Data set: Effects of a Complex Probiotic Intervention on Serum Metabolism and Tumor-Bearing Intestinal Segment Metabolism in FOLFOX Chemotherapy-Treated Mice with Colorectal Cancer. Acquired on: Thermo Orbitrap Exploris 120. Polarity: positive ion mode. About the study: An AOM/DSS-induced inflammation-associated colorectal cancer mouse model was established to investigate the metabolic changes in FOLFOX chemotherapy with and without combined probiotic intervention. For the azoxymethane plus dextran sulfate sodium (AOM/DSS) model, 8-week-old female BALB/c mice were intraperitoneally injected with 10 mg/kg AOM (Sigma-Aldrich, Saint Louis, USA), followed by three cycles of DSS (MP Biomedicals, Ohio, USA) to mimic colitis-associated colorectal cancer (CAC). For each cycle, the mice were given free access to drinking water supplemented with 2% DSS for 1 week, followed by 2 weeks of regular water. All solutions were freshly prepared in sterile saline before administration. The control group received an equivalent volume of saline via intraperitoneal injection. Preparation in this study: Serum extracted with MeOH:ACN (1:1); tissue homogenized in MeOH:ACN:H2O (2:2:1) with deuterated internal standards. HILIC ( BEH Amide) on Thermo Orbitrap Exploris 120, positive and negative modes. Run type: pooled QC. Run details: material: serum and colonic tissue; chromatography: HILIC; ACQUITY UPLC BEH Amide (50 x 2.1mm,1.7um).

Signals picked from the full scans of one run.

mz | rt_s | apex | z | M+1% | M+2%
183.101 | 80 | 2.2e5 | - | - | -
480.405 | 81 | 1.8e6 | 1 | 34 | -
139.050 | 81 | 1.8e6 | - | - | -
552.269 | 81 | 9.8e5 | 1 | 32 | -
568.244 | 81 | 7.6e5 | 1 | 25 | -
620.392 | 81 | 4.8e5 | 1 | 33 | -
524.335 | 81 | 4.5e5 | 1 | 27 | -
231.058 | 81 | 4.3e5 | - | - | -
121.039 | 81 | 4.3e5 | - | - | -
181.009 | 81 | 3.8e5 | - | - | -
456.405 | 82 | 3.3e6 | 1 | 32 | 5
652.337 | 82 | 2.9e6 | 1 | 37 | 10
258.145 | 82 | 1.8e6 | 1 | 13 | -
472.342 | 82 | 1.3e6 | - | - | -
538.281 | 82 | 1.2e6 | 1 | 29 | -
480.277 | 82 | 1.1e6 | 1 | 31 | -
478.389 | 82 | 9.3e5 | 1 | 33 | -
674.319 | 82 | 5.7e5 | 1 | 36 | -
352.165 | 82 | 4.4e5 | - | - | -
170.092 | 82 | 3.8e5 | - | - | -
341.243 | 82 | 2.7e5 | - | - | -
690.293 | 82 | 2.7e5 | - | - | -
464.373 | 82 | 2.3e5 | - | - | -
552.366 | 82 | 2.2e5 | 1 | 44 | -
476.373 | 82 | 2.9e6 | 1 | 31 | -
516.299 | 82 | 1.5e6 | 1 | 31 | -
554.255 | 82 | 1.2e6 | 1 | 27 | 17
561.357 | 82 | 1.2e6 | 1 | 34 | -
440.373 | 82 | 8.8e5 | - | - | -
498.288 | 82 | 8.4e5 | 1 | 26 | -
128.143 | 82 | 7.0e5 | - | - | -
576.237 | 82 | 3.1e5 | - | - | -
583.339 | 82 | 2.4e5 | - | - | -
140.118 | 83 | 4.7e5 | - | - | -
416.300 | 83 | 4.0e5 | - | - | -
330.112 | 83 | 3.9e5 | - | - | -
127.123 | 83 | 2.4e5 | - | - | -
227.139 | 83 | 2.4e5 | - | - | -
231.076 | 83 | 2.1e5 | - | - | -
531.311 | 84 | 1.9e6 | 1 | 30 | -
